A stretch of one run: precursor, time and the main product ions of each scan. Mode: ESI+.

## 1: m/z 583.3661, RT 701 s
93.0565; 43
97.0761; 524
163.1303; 40
172.1128; 43
181.8077; 46
232.2881; 45
272.1935; 47
319.0923; 73
375.1632; 127
375.2768; 38
375.2959; 38
379.7009; 45
487.2954; 59
525.2491; 535
543.2549; 999
546.7385; 44
561.2647; 189

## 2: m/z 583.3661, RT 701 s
179.0739; 30
449.2780; 29
451.2980; 55
455.3409; 47
469.3986; 32
509.4646; 67
523.3690; 60
525.3793; 999
527.1194; 29
543.3692; 40
548.4437; 61
549.2680; 30
550.4754; 43
551.2140; 39
564.8668; 81
565.5237; 180
567.4760; 35
583.3607; 877

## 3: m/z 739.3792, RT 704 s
500.2970; 246
577.4339; 204
583.4262; 183
586.9268; 250
603.1736; 179
610.4270; 179
637.3654; 277
641.7233; 448
651.4590; 242
657.5526; 158
679.4181; 186
680.4004; 416
683.6251; 205
687.9224; 189
703.5647; 454
720.9713; 724
721.6321; 999
722.5735; 328

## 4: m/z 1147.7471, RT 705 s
531.3486; 451
584.9935; 441
617.4126; 278
621.2565; 945
638.4930; 528
639.3882; 333
660.2045; 480
661.3359; 747
793.3583; 681
860.5765; 213
1047.6436; 317
1062.7704; 734
1066.5579; 550
1089.7013; 225
1091.4985; 958
1129.7491; 999
1132.5238; 185
1133.5294; 620

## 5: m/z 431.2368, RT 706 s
98.9843; 113
208.9530; 26
210.9494; 11
263.0465; 96
319.1092; 563
375.1718; 999
431.2363; 13

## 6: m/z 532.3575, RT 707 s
319.1093; 43
375.1721; 999
431.2346; 828
487.2970; 303
532.3538; 53

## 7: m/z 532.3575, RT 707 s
375.1678; 14
431.2435; 225
487.2669; 999
488.0575; 34

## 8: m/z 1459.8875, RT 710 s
531.4323; 552
684.2081; 333
865.6073; 525
1033.4766; 422
1043.5277; 373
1099.8264; 291
1156.8396; 599
1178.0072; 282
1266.5638; 237
1335.6216; 242
1342.8966; 392
1387.7001; 340
1401.5460; 999
1404.0049; 455
1408.1931; 397
1410.5679; 729
1439.5425; 466
1444.4310; 409

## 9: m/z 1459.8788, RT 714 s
594.1825; 281
911.0326; 373
935.4280; 735
973.7021; 999
981.0872; 120
1147.7468; 862
1201.5856; 882
1320.5840; 582
1354.7268; 711
1397.0016; 195
1417.4900; 348
1438.5891; 764
1442.5361; 321

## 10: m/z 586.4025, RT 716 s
221.0553; 18
383.3664; 16
487.3178; 179
488.3488; 17
525.2701; 247
526.2983; 999
527.4122; 129
528.4520; 16
530.2713; 68
531.2858; 44
545.2936; 92
548.3488; 30
550.2767; 49
551.3748; 20
567.2925; 15
568.3420; 80
569.2836; 220
570.0798; 23

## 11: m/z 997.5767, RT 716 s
106.9275; 55
127.9583; 47
241.0803; 50
319.1010; 51
324.3377; 44
375.1529; 146
383.4369; 44
432.2341; 44
466.9000; 52
509.2776; 585
510.2821; 999
511.2841; 595
511.9048; 55
531.2596; 86
606.7827; 51
714.8608; 47
895.2576; 49
989.2686; 51

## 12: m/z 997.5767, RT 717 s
509.2701; 557
510.3008; 999
511.3224; 532
531.2876; 10
849.6201; 12
912.0028; 11
939.5439; 13
940.6385; 34
941.5675; 30
979.4294; 16
997.5759; 84

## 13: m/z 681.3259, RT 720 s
195.0425; 274
393.1782; 190
423.3364; 128
435.2994; 118
513.3037; 86
521.3090; 93
531.2534; 127
551.7573; 133
572.2690; 100
607.0259; 108
622.4055; 151
625.2397; 85
635.7141; 93
649.3704; 95
662.4221; 178
663.4102; 999
664.7309; 185
666.1854; 118

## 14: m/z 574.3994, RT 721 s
133.0860; 75
137.0331; 50
139.9107; 56
263.0462; 63
275.1265; 65
315.7212; 45
319.1063; 176
324.0479; 60
348.2947; 54
375.1731; 999
383.1256; 63
431.2320; 301
438.2893; 57
455.1823; 56
493.5586; 52
537.0277; 61
557.4639; 62
558.1721; 117

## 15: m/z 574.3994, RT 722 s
312.7501; 33
326.1538; 35
354.0998; 30
387.1583; 42
389.2896; 46
427.2850; 29
431.2719; 131
487.2877; 999
488.2094; 87
488.8185; 30
514.1330; 45
516.2864; 36
518.2049; 29
530.4491; 40
538.5281; 34
539.7280; 69
556.4712; 266
557.3773; 566

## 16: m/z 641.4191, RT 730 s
395.1989; 48
405.2019; 62
435.2777; 47
441.1575; 79
531.3174; 157
543.3136; 89
548.3991; 61
563.4869; 74
579.1505; 47
581.2981; 137
585.3532; 388
587.2125; 83
598.3415; 49
599.2114; 47
609.4954; 73
623.3403; 142
624.5303; 126
641.4271; 999

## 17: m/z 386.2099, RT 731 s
239.1297; 311
255.1382; 366
256.2968; 684
258.0651; 188
296.7746; 128
314.1963; 517
327.7815; 432
339.2773; 182
343.1405; 716
358.3198; 999
367.2217; 150
368.1173; 311
369.0771; 774

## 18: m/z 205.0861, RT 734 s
107.0869; 289
121.1010; 429
135.1167; 700
138.9584; 251
138.9923; 512
149.1330; 557
151.8842; 259
159.1173; 414
162.9290; 999
163.0046; 467
163.1452; 319
178.9605; 286
187.9245; 680
190.0755; 338
203.0857; 572

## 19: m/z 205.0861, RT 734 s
117.1541; 60
135.0978; 240
143.1142; 95
145.0407; 141
147.1596; 52
149.0120; 999
163.1115; 210
164.0937; 66
177.1517; 200
187.1085; 126
188.1196; 126
201.0596; 52
202.0101; 236
203.1395; 304

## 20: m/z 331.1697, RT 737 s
98.9843; 382
108.0445; 143
116.9853; 33
117.0704; 43
120.8819; 31
135.9016; 29
149.0959; 195
175.0153; 36
176.9882; 52
201.2297; 34
203.1062; 80
212.8056; 37
219.0417; 740
269.9351; 29
272.8211; 33
275.1044; 999
306.2919; 31
331.1735; 185

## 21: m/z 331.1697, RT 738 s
174.9585; 22
177.0826; 32
185.0828; 17
207.0696; 24
217.0362; 25
243.2718; 17
253.0307; 244
255.0649; 55
257.1861; 24
271.1571; 83
275.0664; 999
285.2629; 20
286.8860; 21
289.2324; 45
295.2472; 331
313.2377; 297
314.1769; 48
316.2179; 19

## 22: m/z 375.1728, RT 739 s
263.0468; 467
282.2789; 21
319.1094; 999
375.1721; 562

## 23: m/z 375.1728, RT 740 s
262.9619; 29
319.0775; 999
357.2973; 13

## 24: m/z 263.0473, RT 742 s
135.0444; 50
137.0623; 27
143.1447; 33
149.1002; 79
151.1510; 29
163.1553; 73
165.0446; 46
175.1632; 51
183.2355; 36
189.1420; 36
203.2178; 99
204.0186; 34
205.1003; 53
207.2308; 46
217.1769; 149
226.2589; 44
235.2807; 54
245.1370; 999

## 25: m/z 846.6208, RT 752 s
309.3639; 45
520.0916; 41
562.3035; 67
564.2910; 166
661.7272; 999
706.5371; 44
748.5022; 181
759.5359; 169
761.8502; 50
786.8096; 65
790.0679; 53
797.6410; 88
802.4180; 45
811.5911; 405
828.3784; 192
828.9789; 55
829.8346; 44
838.0513; 102

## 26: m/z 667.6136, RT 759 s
304.2712; 999
482.4992; 20
487.3372; 53
547.4805; 20
562.3398; 19
582.2443; 37
583.2011; 19
588.0034; 20
607.2850; 82
610.0252; 21
611.3344; 84
623.3882; 43
624.4274; 21
631.9162; 20
636.4222; 26
638.3293; 30
649.3801; 112
650.3175; 114

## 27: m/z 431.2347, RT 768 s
98.9842; 999
208.9528; 422
210.9498; 193
318.9223; 46
319.1089; 88
320.9184; 78
375.1714; 265
413.0746; 32

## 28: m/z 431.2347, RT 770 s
208.9943; 66
210.9329; 30
318.9394; 301
320.9254; 704
321.9539; 11
375.1769; 999
376.0736; 15
413.2360; 24

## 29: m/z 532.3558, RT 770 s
121.0648; 31
165.0906; 34
177.1122; 18
209.1175; 15
233.1887; 36
277.2160; 60
319.1092; 44
375.1715; 999
403.2313; 16
431.2337; 775
487.2961; 236

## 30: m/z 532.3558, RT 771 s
375.2056; 11
431.2548; 223
473.2849; 13
487.3118; 999
514.1478; 17
515.3848; 327

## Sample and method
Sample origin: Homo sapiens
Instrument: LTQ Orbitrap Velos
Preparation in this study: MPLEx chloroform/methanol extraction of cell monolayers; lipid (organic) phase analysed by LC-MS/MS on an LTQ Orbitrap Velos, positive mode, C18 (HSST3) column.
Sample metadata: extract: MPLEx chloroform/methanol, organic phase (lipids); treatment: mock infection; time: 12 h; method: lipidomics LC-MS/MS, positive mode, C18 column, LTQ Orbitrap Velos; strain: Calu-3; material: cultured lung cells, lipid extract
Title: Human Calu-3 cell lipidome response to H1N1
